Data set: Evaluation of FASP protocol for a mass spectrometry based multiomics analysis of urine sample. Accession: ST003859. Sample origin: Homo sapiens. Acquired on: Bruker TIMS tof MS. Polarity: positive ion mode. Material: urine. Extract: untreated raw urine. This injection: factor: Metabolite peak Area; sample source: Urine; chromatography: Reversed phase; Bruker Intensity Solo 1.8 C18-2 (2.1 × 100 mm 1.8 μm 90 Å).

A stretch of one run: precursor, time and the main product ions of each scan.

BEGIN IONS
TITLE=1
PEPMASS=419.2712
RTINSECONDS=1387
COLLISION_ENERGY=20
419.272 999
226.902 314
139.990 286
281.880 259
324.854 224
207.106 147
58.895 63
182.116 63
259.962 63
284.859 63
301.694 63
337.750 63
END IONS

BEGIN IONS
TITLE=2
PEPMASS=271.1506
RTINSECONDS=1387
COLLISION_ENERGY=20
210.001 999
201.918 632
59.048 551
55.933 459
89.904 436
90.901 368
59.002 103
86.026 103
136.061 103
END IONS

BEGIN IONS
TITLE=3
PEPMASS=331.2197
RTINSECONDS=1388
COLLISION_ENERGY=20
331.223 999
164.967 445
130.991 428
57.069 403
167.941 378
210.931 344
82.072 327
194.937 319
210.971 311
180.983 302
241.949 294
70.956 269
206.824 243
114.982 235
290.896 235
132.901 218
186.963 185
49.908 76
END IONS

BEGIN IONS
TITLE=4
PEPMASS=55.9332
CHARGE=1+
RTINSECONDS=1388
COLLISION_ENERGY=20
55.934 999
52.754 76
END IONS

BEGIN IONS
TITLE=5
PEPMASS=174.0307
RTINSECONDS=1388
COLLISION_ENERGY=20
41.875 999
48.401 999
65.295 999
72.740 999
76.396 999
121.294 999
141.576 999
END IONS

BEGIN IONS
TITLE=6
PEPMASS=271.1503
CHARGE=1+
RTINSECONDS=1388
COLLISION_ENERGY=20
135.905 999
43.053 892
45.040 606
174.040 571
41.962 161
56.066 161
116.074 161
150.016 161
159.999 161
174.915 161
191.871 161
224.205 161
260.190 161
END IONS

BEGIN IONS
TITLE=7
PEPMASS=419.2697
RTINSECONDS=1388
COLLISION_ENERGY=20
419.269 999
203.946 468
247.892 320
55.893 70
68.878 70
89.989 70
116.089 70
137.139 70
146.876 70
153.969 70
197.800 70
250.019 70
266.306 70
270.198 70
299.016 70
332.359 70
339.323 70
361.774 70
END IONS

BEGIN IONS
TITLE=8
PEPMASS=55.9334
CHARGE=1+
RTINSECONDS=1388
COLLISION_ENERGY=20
49.900 999
50.741 999
53.157 999
53.276 999
END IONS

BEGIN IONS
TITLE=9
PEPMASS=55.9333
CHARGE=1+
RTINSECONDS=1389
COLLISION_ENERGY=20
55.933 999
49.148 34
49.341 34
53.692 34
END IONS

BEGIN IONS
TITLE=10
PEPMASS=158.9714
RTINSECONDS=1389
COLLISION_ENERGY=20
56.943 999
55.933 500
72.941 363
45.032 68
101.956 68
END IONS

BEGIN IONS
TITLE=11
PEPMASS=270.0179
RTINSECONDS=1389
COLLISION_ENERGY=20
130.976 999
254.243 955
53.038 573
131.971 529
73.026 514
228.967 470
210.969 426
148.985 264
211.947 147
74.033 132
107.880 132
116.143 132
162.830 132
END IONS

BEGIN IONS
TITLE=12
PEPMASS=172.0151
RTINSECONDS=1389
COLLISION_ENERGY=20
105.971 999
98.066 161
123.059 161
143.102 161
147.963 161
END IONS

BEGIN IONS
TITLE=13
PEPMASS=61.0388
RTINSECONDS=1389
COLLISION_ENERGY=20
55.990 999
END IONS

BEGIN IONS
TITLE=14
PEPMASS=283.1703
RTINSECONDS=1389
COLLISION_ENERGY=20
45.033 999
89.056 257
42.052 160
57.068 130
101.947 107
43.053 95
196.149 79
184.957 71
END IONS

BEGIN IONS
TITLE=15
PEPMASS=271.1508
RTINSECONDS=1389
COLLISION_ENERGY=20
150.934 999
57.067 647
254.240 577
140.977 563
61.038 549
186.954 352
169.003 197
49.917 127
51.067 127
65.963 127
153.985 127
189.808 127
217.272 127
240.869 127
END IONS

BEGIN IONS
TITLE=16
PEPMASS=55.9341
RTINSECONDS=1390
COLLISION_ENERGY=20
55.934 999
42.668 107
END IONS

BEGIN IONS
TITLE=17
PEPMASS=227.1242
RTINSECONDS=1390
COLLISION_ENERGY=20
45.032 999
121.061 589
53.036 178
86.959 161
167.974 161
196.095 161
END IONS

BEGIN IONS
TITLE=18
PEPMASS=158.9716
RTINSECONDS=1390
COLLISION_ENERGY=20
43.018 999
56.942 636
55.934 454
78.023 164
122.961 164
130.951 164
132.843 164
END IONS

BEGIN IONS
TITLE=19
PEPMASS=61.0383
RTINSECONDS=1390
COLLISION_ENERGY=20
52.317 999
END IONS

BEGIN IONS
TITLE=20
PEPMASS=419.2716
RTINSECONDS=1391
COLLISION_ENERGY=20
419.271 999
143.081 545
182.933 428
337.854 337
359.210 337
305.224 246
70.979 117
86.084 117
122.029 117
247.728 117
283.333 117
287.753 117
300.954 117
315.383 117
END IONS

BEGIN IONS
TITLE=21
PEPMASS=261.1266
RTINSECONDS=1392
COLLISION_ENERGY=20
261.125 999
55.935 967
190.962 935
172.013 774
141.935 483
124.963 145
END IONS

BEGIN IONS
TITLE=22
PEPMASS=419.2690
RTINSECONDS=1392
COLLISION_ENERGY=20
419.271 999
283.862 616
293.129 616
303.821 383
40.011 150
133.899 150
163.810 150
294.689 150
340.381 150
END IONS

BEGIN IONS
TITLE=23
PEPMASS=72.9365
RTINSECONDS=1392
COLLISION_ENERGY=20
55.934 999
72.935 894
45.540 237
49.988 237
59.421 237
63.679 237
END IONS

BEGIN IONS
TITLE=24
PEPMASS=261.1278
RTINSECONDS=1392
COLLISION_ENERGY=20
261.126 999
194.935 774
163.018 718
140.951 605
136.989 591
130.978 577
129.043 549
114.945 380
139.972 267
140.061 225
170.892 127
223.096 127
239.184 127
END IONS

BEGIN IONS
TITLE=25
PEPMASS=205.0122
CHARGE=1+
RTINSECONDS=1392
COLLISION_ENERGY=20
116.995 999
143.857 807
79.082 173
110.046 173
132.930 173
END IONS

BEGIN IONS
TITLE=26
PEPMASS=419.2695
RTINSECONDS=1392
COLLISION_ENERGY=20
419.270 999
288.337 496
261.864 340
196.917 274
44.050 67
102.020 67
128.132 67
174.205 67
205.052 67
208.016 67
281.136 67
345.133 67
350.079 67
398.913 67
414.763 67
END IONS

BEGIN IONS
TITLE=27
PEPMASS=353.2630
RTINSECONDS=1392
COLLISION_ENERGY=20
73.026 999
353.263 833
105.054 791
163.111 763
125.963 638
85.107 611
41.039 555
295.191 555
61.041 500
294.039 500
314.932 430
149.095 416
249.079 375
75.064 125
95.916 125
113.868 125
128.887 125
239.048 125
END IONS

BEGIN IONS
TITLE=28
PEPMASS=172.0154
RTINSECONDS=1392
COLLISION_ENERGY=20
88.954 999
57.241 428
59.729 428
71.488 428
86.888 428
105.284 428
165.553 428
END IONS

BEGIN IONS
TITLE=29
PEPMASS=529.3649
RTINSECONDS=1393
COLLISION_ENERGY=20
61.038 999
121.061 733
45.034 688
178.112 544
529.366 455
287.201 266
253.761 100
273.848 100
276.329 100
286.815 100
330.871 100
426.750 100
434.447 100
465.061 100
476.190 100
480.232 100
527.755 100
END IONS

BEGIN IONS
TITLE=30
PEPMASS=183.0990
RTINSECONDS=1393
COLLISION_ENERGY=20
55.663 999
65.949 999
70.358 999
85.843 999
91.309 999
97.167 999
105.504 999
108.626 999
139.292 999
162.185 999
168.466 999
END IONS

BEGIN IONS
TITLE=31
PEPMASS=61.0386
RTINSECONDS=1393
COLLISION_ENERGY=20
54.708 999
END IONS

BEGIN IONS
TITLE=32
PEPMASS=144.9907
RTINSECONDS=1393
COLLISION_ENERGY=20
71.950 999
90.963 816
78.341 150
END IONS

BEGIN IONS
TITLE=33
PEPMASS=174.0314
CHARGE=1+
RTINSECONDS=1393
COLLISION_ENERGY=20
63.002 999
48.015 300
121.017 300
138.170 300
150.078 300
161.985 300
END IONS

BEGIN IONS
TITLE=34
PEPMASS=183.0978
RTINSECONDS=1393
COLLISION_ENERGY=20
43.513 999
52.353 999
64.565 999
72.463 999
77.575 999
77.967 999
79.314 999
105.542 999
134.310 999
134.879 999
138.644 999
139.665 999
159.589 999
END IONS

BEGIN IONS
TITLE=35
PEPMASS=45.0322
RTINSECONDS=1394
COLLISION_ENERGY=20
44.772 999
END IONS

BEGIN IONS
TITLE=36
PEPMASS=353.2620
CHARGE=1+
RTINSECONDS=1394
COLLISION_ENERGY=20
53.036 999
131.982 856
273.905 642
73.027 571
231.883 571
60.957 161
103.114 161
112.914 161
137.005 161
231.263 161
248.238 161
267.867 161
329.979 161
END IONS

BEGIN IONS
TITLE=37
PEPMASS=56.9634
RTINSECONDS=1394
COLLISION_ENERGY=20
42.078 999
47.923 999
END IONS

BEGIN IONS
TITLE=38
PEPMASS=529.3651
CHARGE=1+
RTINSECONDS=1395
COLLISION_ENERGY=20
85.100 999
117.066 731
416.823 553
336.256 464
79.998 161
125.057 161
134.821 161
135.069 161
230.194 161
236.030 161
250.076 161
299.125 161
310.224 161
340.361 161
416.199 161
472.432 161
519.354 161
523.172 161
END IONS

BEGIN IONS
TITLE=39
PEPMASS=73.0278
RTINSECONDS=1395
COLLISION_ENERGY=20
55.932 999
41.623 450
59.277 450
64.477 450
69.336 450
END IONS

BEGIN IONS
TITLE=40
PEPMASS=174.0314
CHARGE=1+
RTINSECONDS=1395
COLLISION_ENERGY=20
73.046 999
55.935 845
69.004 138
127.160 138
137.134 138
164.999 138
END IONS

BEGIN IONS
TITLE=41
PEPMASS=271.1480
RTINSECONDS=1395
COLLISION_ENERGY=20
93.069 999
150.935 580
53.038 516
124.949 483
45.033 398
254.247 398
166.951 376
168.923 204
81.916 97
96.135 97
135.172 97
190.207 97
211.146 97
END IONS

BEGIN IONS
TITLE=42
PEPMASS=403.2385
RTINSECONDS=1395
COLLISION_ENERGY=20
403.238 999
336.027 235
66.972 59
78.889 59
109.888 59
144.161 59
158.955 59
203.762 59
230.246 59
295.202 59
END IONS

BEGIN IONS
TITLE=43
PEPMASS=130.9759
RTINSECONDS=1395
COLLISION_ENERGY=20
52.946 999
78.066 999
86.079 999
102.885 999
114.025 999
END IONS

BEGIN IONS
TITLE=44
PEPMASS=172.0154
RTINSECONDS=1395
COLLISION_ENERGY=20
50.245 999
56.705 999
72.947 999
79.619 999
83.859 999
92.838 999
99.145 999
124.248 999
127.593 999
128.987 999
134.956 999
END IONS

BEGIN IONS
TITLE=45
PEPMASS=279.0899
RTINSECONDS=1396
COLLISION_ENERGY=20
158.971 999
279.090 845
100.930 522
56.941 518
135.942 338
118.941 302
205.011 266
70.956 241
161.889 230
163.977 230
176.980 215
127.033 205
43.054 190
132.957 179
159.951 174
55.933 169
116.966 169
53.938 143
END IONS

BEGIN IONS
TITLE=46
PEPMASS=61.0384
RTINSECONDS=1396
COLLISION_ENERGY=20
53.230 999
53.808 999
55.131 999
END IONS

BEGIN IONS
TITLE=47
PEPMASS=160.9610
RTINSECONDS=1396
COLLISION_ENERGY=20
43.054 999
56.941 759
44.987 180
54.078 180
END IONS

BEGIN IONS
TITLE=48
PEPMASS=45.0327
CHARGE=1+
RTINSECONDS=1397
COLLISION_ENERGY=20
43.759 999
END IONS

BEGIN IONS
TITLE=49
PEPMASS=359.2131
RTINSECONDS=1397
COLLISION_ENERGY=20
359.214 999
294.827 526
191.857 491
55.893 158
214.135 158
235.181 158
236.953 158
289.890 158
END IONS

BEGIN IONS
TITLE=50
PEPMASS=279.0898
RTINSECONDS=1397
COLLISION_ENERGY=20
100.929 999
117.931 827
72.937 763
56.941 709
160.961 612
114.984 591
205.016 591
116.974 580
176.983 580
100.967 559
172.015 559
178.997 548
118.942 537
153.954 494
114.958 483
158.971 483
218.019 483
43.054 473
END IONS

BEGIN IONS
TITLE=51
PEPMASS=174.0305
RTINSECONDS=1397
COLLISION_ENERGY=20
44.993 999
148.987 767
85.015 130
111.864 130
END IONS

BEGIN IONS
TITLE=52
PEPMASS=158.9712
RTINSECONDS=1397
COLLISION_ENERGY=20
56.941 999
55.934 358
70.940 204
59.047 181
96.937 132
56.101 53
42.362 34
42.799 34
49.896 34
51.603 34
54.050 34
58.261 34
70.263 34
78.889 34
88.352 34
92.113 34
98.648 34
122.930 34
END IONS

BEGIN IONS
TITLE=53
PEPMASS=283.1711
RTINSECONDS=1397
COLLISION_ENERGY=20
45.034 999
71.084 336
43.053 274
176.988 236
41.040 224
69.068 203
192.978 170
265.250 145
128.646 54
52.764 37
57.730 37
65.587 37
89.465 37
106.319 37
108.089 37
118.212 37
118.275 37
155.157 37
END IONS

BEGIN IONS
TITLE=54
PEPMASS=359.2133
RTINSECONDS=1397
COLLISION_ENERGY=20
109.100 999
241.958 872
197.945 680
61.039 617
359.217 574
96.988 213
84.890 191
113.968 191
114.886 191
141.875 191
176.896 191
188.149 191
241.152 191
241.235 191
END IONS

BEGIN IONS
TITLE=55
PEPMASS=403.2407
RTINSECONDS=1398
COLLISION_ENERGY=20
105.067 999
299.846 592
67.095 166
100.086 166
277.941 166
306.033 166
341.054 166
345.670 166
349.162 166
356.905 166
365.226 166
389.651 166
END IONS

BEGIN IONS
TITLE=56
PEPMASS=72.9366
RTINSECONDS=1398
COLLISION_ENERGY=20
43.019 999
55.933 639
45.735 120
47.233 120
54.601 120
66.008 120
70.071 120
70.799 120
END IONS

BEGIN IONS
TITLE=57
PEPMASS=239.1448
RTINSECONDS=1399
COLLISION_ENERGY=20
45.033 999
128.962 111
165.064 85
55.934 82
158.911 82
45.058 67
71.938 61
156.993 50
END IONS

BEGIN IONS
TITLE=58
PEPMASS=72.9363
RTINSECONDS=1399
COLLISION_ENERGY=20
55.935 999
72.936 565
56.308 158
59.263 118
END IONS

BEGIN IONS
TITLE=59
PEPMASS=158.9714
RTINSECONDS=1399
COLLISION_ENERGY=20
56.941 999
70.955 486
56.949 467
55.933 448
54.937 373
62.015 84
122.060 84
END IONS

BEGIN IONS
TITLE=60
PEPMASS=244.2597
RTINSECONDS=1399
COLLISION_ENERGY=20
170.006 999
244.263 951
57.070 571
62.982 491
44.998 143
103.039 143
133.017 143
167.952 143
END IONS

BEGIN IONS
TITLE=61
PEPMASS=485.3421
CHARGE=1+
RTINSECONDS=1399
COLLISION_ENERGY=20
103.054 999
291.223 749
336.057 640
272.154 546
307.242 500
336.172 500
261.839 468
335.158 453
360.889 390
366.900 328
46.016 140
124.079 140
199.118 140
238.070 140
256.306 140
305.000 140
325.699 140
343.733 140
END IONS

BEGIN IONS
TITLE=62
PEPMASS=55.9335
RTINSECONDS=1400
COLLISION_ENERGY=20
55.933 999
41.755 272
45.555 272
49.917 272
END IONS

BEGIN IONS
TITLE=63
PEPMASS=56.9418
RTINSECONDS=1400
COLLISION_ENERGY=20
40.904 999
44.326 999
END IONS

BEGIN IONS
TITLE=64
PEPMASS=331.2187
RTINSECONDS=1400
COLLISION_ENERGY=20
331.220 999
130.978 762
208.916 614
168.921 464
43.054 438
180.991 438
163.972 430
186.932 421
183.908 394
221.224 394
210.970 368
210.904 350
133.901 315
55.933 289
175.907 289
56.892 272
148.988 272
113.057 263
END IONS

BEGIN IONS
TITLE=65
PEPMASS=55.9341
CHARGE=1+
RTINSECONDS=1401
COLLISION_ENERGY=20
55.934 999
42.562 71
43.129 71
52.535 71
END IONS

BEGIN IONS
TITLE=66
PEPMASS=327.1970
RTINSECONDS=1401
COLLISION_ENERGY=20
45.033 999
89.055 584
283.172 565
160.911 434
71.090 349
156.018 349
136.048 273
223.003 141
46.057 85
86.868 85
114.138 85
116.893 85
124.953 85
148.898 85
206.134 85
223.114 85
230.118 85
259.132 85
END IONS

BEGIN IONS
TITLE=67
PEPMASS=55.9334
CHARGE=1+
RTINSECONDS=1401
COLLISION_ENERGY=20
55.933 999
48.641 67
51.952 67
52.873 67
END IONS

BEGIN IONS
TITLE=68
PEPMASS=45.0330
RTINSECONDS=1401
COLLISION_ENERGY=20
40.711 999
END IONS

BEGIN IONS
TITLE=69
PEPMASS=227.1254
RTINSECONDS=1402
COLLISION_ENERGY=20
60.963 999
170.179 999
177.034 999
218.223 999
END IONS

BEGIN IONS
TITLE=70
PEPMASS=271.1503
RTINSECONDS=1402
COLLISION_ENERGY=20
55.935 999
43.017 575
254.244 452
114.957 438
186.962 438
107.930 370
132.968 342
229.032 274
63.049 123
143.904 123
153.844 123
200.122 123
203.973 123
231.861 123
END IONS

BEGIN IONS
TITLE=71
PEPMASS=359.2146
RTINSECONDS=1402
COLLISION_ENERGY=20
40.961 999
57.033 720
182.912 606
164.933 540
359.216 459
121.060 279
41.930 147
57.040 147
143.076 147
185.810 147
214.048 147
227.777 147
265.708 147
284.096 147
297.816 147
301.058 147
310.806 147
356.721 147
END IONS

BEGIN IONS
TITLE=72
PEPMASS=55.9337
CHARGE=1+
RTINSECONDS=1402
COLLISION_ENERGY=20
55.933 999
END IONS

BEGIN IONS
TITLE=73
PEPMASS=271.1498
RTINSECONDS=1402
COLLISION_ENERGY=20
254.243 999
150.936 879
55.933 839
208.953 839
51.939 739
45.035 639
255.245 599
212.952 579
98.892 180
142.944 180
156.161 180
191.122 180
234.116 180
238.812 180
245.246 180
END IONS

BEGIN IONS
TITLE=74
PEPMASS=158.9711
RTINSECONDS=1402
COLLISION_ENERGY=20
70.956 999
55.934 539
130.070 329
43.425 118
45.874 118
69.852 118
97.536 118
132.557 118
144.708 118
152.927 118
END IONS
